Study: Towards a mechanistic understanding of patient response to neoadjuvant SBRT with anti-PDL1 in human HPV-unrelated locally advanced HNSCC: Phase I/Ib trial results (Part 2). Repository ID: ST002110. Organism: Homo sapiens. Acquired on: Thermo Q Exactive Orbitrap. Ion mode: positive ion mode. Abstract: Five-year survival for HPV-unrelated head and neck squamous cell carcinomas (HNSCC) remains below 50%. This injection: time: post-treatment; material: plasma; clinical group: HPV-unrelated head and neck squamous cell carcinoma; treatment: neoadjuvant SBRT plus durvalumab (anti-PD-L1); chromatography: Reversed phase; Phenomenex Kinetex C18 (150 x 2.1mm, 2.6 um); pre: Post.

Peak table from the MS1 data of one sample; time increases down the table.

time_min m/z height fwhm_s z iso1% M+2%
3.60 179.093 3.9e4 2 - - -
3.60 163.098 3.8e4 5 - - -
3.60 85.040 2.8e4 5 - - -
3.60 136.087 2.4e4 5 - - -
3.60 98.071 2.3e4 3 - - -
3.60 122.071 2.1e4 4 - - -
3.60 71.060 2.1e4 3 - - -
3.60 152.082 1.0e4 4 - - -
3.60 120.055 9.5e3 2 - - -
3.60 68.050 8.7e3 8 - - -
3.60 96.055 5.9e3 3 - - -
3.60 123.055 3.4e3 7 - - -
3.60 151.097 2.3e3 9 - - -
3.60 79.042 2.3e3 4 - - -
3.60 129.066 2.0e3 10 - - -
3.60 185.988 1.7e3 7 - - -
3.61 218.978 2.4e3 9 - - -
3.61 759.637 1.9e3 8 - - -
3.61 526.431 1.6e3 4 - - -
3.62 611.184 1.0e4 9 - - -
3.62 862.623 9.2e3 4 - - -
3.62 884.606 6.4e3 5 - - -
3.62 558.095 4.8e3 7 - - -
3.62 646.278 2.7e3 6 - - -
3.62 725.530 2.7e3 6 - - -
3.62 184.133 2.5e3 8 - - -
3.62 770.603 2.3e3 7 - - -
3.62 614.181 1.7e3 4 - - -
3.63 796.075 2.5e3 6 - - -
3.63 188.978 1.7e3 7 - - -
3.63 293.098 1.7e3 4 - - -
3.63 184.073 1.6e3 4 - - -
3.64 536.165 3.5e4 6 1 44 23
3.64 172.103 1.9e3 9 - - -
3.65 82.945 5.5e4 6 - - -
3.65 84.057 6.9e3 4 - - -
3.65 111.522 5.7e3 3 - - -
3.65 216.986 1.4e3 3 - - -
3.65 81.045 9.3e4 2 - - -
3.65 140.082 9.2e4 2 - - -
3.65 136.087 2.3e4 3 - - -
3.65 99.055 2.2e4 2 - - -
3.65 71.060 1.3e4 2 - - -
3.65 557.094 9.3e3 7 - - -
3.65 217.979 8.4e3 10 - - -
3.65 148.087 7.5e3 2 - - -
3.65 559.092 4.9e3 6 - - -
3.65 226.216 3.8e3 27 - - -
3.65 795.574 3.8e3 9 1 67 -
3.65 133.063 3.0e3 8 - - -
3.65 112.021 2.8e3 12 - - -
3.65 112.519 2.7e3 6 - - -
3.65 195.993 2.5e3 11 - - -
3.65 735.572 2.4e3 13 - - -
3.65 221.993 1.7e3 5 - - -
3.66 702.562 4.0e3 12 - - -
3.66 130.095 3.7e3 13 - - -
3.66 182.018 1.8e3 14 - - -
3.66 242.944 1.5e3 3 - - -
3.66 121.023 1.4e3 4 - - -
3.67 167.998 1.8e3 6 - - -
3.68 219.976 2.2e3 10 - - -
3.69 138.102 4.2e3 8 - - -
3.69 791.538 1.8e3 5 - - -
3.70 184.112 2.1e3 5 - - -
3.71 221.870 2.0e3 6 - - -
3.71 81.045 1.5e5 2 - - -
3.71 585.270 8.2e4 2 1 37 8
3.71 140.082 7.6e4 2 - - -
3.71 629.234 2.5e4 2 1 45 -
3.71 584.262 1.9e4 2 - - -
3.71 607.252 1.3e4 2 - - -
3.71 163.001 7.9e3 3 - - -
3.71 85.076 6.0e3 2 - - -
3.71 600.280 3.1e3 7 - - -
3.72 105.953 1.5e5 2 - - -
3.72 82.945 1.3e5 4 - - -
3.72 88.112 9.9e4 3 - - -
3.72 121.974 9.3e4 4 1 2 36
3.72 138.906 4.5e4 4 - - -
3.72 196.865 2.3e4 3 - - -
3.72 185.115 2.0e4 6 - - -
3.72 198.862 2.0e4 4 - - -
3.72 179.933 1.6e4 4 - - -
3.72 256.820 1.1e4 3 - - -
3.72 181.930 1.0e4 4 - - -
3.72 604.311 9.3e3 7 - - -
3.72 299.138 8.8e3 2 - - -
3.72 254.823 7.9e3 3 - - -
3.72 236.998 6.3e3 7 - - -
3.72 248.860 6.0e3 3 - - -
3.72 116.082 5.9e3 2 - - -
3.72 200.859 5.4e3 4 - - -
3.72 199.180 3.8e3 16 - - -
3.72 115.087 3.5e3 7 - - -
3.72 164.998 3.0e3 7 - - -
3.72 130.097 2.9e3 4 - - -
3.73 74.096 2.6e5 4 1 4 -
3.73 89.068 1.5e5 9 1 5 -
3.73 206.894 3.7e4 3 - - -
3.73 140.904 3.0e4 3 - - -
3.73 306.819 1.9e4 3 - - -
3.73 190.902 1.7e4 4 - - -
3.73 308.816 1.1e4 3 - - -
3.73 220.865 1.1e4 3 - - -
3.73 866.540 9.5e3 3 - - -
3.73 223.884 7.4e3 3 - - -
3.73 167.922 6.8e3 3 - - -
3.73 314.779 6.3e3 3 - - -
3.73 431.351 6.3e3 2 - - -
3.73 264.852 6.2e3 3 - - -
3.73 142.900 5.6e3 4 - - -
3.73 281.842 5.0e3 2 - - -
3.73 280.821 4.9e3 3 - - -
3.73 225.881 4.6e3 3 - - -
3.73 261.892 3.8e3 6 - - -
3.73 154.880 3.4e3 3 - - -
3.73 364.778 2.6e3 4 - - -
3.74 145.979 9.8e4 3 - - -
3.74 247.166 5.5e4 3 1 15 -
3.74 148.935 4.1e4 3 - - -
3.74 121.966 2.9e4 4 - - -
3.74 88.076 2.0e4 9 - - -
3.74 130.159 1.5e4 3 - - -
3.74 118.122 1.2e4 3 - - -
3.74 123.964 1.1e4 3 - - -
3.74 160.996 9.6e3 2 - - -
3.74 342.868 7.2e3 2 - - -
3.74 171.943 7.1e3 2 - - -
3.74 141.102 6.7e3 11 - - -
3.74 116.107 6.6e3 3 - - -
3.74 65.019 5.6e3 3 - - -
3.74 332.839 5.6e3 3 - - -
3.74 266.849 5.5e3 2 - - -
3.74 135.003 5.3e3 4 - - -
3.74 163.907 5.1e3 2 - - -
3.74 90.091 5.0e3 3 - - -
3.74 248.056 4.9e3 4 - - -
3.74 200.949 4.9e3 2 - - -
3.74 192.138 4.1e3 3 - - -
3.74 189.962 4.0e3 3 - - -
3.74 141.139 3.6e3 2 - - -
3.75 226.951 2.6e5 2 1 3 -
3.75 158.964 2.1e5 3 - - -
3.75 216.922 1.8e5 3 - - -
3.75 153.139 1.7e5 2 1 9 -
3.75 69.045 1.5e5 3 1 3 -
3.75 132.003 1.0e5 3 - - -
3.75 150.128 9.9e4 3 1 7 -
3.75 230.248 8.4e4 1 - - -
3.75 107.967 7.5e4 3 - - -
3.75 162.907 6.6e4 3 - - -
3.75 203.933 5.9e4 3 - - -
3.75 218.919 5.6e4 3 - - -
3.75 96.922 4.6e4 3 - - -
3.75 122.096 4.2e4 3 1 6 -
3.75 184.889 4.0e4 2 - - -
3.75 173.201 3.9e4 2 - - -
3.75 86.096 3.7e4 3 - - -
3.75 148.993 3.5e4 3 - - -
3.75 294.938 3.5e4 2 - - -
3.75 242.925 3.4e4 2 - - -
3.75 171.185 2.9e4 2 - - -
3.75 136.112 2.9e4 3 - - -
3.75 208.891 2.6e4 3 - - -
3.75 232.896 2.6e4 2 - - -
3.75 832.583 2.5e4 3 1 57 -
3.75 231.928 2.2e4 4 - - -
3.75 362.926 2.2e4 2 - - -
3.75 128.143 2.0e4 2 - - -
3.75 165.925 2.0e4 4 - - -
3.75 243.941 1.8e4 2 - - -
3.75 194.117 1.8e4 3 - - -
3.75 352.897 1.7e4 2 - - -
3.75 194.154 1.7e4 6 - - -
3.75 262.180 1.6e4 1 - - -
3.75 184.170 1.6e4 2 - - -
3.75 242.847 1.5e4 1 - - -
3.75 174.938 1.4e4 2 - - -
3.75 274.881 1.4e4 3 - - -
3.75 176.143 1.4e4 3 - - -
3.75 234.894 1.3e4 2 - - -
3.75 252.876 1.2e4 1 - - -
3.75 150.932 1.2e4 4 - - -
3.75 98.919 1.2e4 3 - - -
3.75 123.941 1.1e4 2 - - -
3.75 233.912 1.0e4 3 - - -
3.75 111.092 9.9e3 3 - - -
3.75 276.878 9.9e3 3 - - -
3.75 165.113 9.9e3 4 - - -
3.75 258.889 9.8e3 2 - - -
3.75 876.569 9.8e3 2 - - -
3.75 116.143 9.8e3 3 - - -
3.75 614.340 8.9e3 2 - - -
3.75 230.894 8.7e3 3 - - -
3.75 210.978 8.3e3 2 - - -
3.75 278.824 7.9e3 3 - - -
3.75 135.066 7.9e3 2 - - -
3.75 182.154 7.8e3 1 - - -
3.75 148.112 7.7e3 2 - - -
